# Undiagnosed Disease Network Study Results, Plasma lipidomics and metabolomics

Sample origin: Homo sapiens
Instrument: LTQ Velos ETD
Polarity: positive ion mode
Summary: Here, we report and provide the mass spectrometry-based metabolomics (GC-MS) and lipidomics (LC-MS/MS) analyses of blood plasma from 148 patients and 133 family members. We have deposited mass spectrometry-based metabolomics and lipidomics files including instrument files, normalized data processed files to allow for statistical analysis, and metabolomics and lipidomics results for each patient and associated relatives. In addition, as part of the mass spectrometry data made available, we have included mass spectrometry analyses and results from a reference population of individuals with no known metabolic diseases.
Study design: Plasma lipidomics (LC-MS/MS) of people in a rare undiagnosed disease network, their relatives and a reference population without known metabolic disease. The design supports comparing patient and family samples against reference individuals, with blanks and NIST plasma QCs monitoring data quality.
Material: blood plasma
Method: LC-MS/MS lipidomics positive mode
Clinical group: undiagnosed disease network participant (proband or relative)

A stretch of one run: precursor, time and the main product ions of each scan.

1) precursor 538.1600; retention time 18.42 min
++ [5-25%] at m/z 147.066 151.042 328.963 343.015 346.974 416.038.
+++ [above 25% of base peak] at m/z 149.045 281.051 282.052 283.049 299.062 300.062 301.059 417.035.

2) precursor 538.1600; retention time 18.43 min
+ [below 5%] at m/z 298.892 301.014.
++ [5-25%] at m/z 280.950 281.962 282.960.
+++ [above 25% of base peak] at m/z 504.964 520.988.

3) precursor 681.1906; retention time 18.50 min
+ [below 5%] at m/z 147.067 181.071 239.095 311.096.
++ [5-25%] at m/z 149.045 163.061 221.085 225.042 281.051 299.062 355.071.
+++ [above 25% of base peak] at m/z 237.079.

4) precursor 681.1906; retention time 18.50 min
+ [below 5%] at m/z 223.026 280.925 299.152 355.111 428.990.
++ [5-25%] at m/z 162.975 206.991 311.010 385.131 459.130.
+++ [above 25% of base peak] at m/z 237.033.

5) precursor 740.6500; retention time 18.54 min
+ [below 5%] at m/z 710.722.
++ [5-25%] at m/z 185.002 186.092 599.489 722.606.
+++ [above 25% of base peak] at m/z 184.000.

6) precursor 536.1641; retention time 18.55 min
+ [below 5%] at m/z 225.043 239.095.
++ [5-25%] at m/z 147.066 167.055 221.084 223.064 326.966 341.018 344.977 359.029.
+++ [above 25% of base peak] at m/z 149.045 281.051 299.062 415.037.

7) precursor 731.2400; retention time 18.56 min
+ [below 5%] at m/z 163.061 311.097 312.097.
++ [5-25%] at m/z 185.077.
+++ [above 25% of base peak] at m/z 184.073 237.079 238.080.

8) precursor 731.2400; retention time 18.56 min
+ [below 5%] at m/z 238.023 713.660.
++ [5-25%] at m/z 185.008 237.024 712.534.
+++ [above 25% of base peak] at m/z 184.035 682.040.

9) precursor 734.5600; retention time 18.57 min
+ [below 5%] at m/z 237.056 238.981 350.352 683.770.
++ [5-25%] at m/z 185.992.
+++ [above 25% of base peak] at m/z 184.003 185.012 685.090.

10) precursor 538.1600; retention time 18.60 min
++ [5-25%] at m/z 147.066 151.041 221.084 343.015 346.975 361.025.
+++ [above 25% of base peak] at m/z 149.045 281.051 282.052 283.048 299.062 300.062 301.059 417.035.

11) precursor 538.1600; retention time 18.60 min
+ [below 5%] at m/z 282.048 298.998 301.050 504.246 519.995.
++ [5-25%] at m/z 281.073 283.064.
+++ [above 25% of base peak] at m/z 505.080 521.063.

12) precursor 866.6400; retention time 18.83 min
+ [below 5%] at m/z 372.907 431.069 444.885 578.924 681.592 831.214.
++ [5-25%] at m/z 354.953 356.124 357.078 503.023 781.520 807.381.
+++ [above 25% of base peak] at m/z 808.478 816.981.
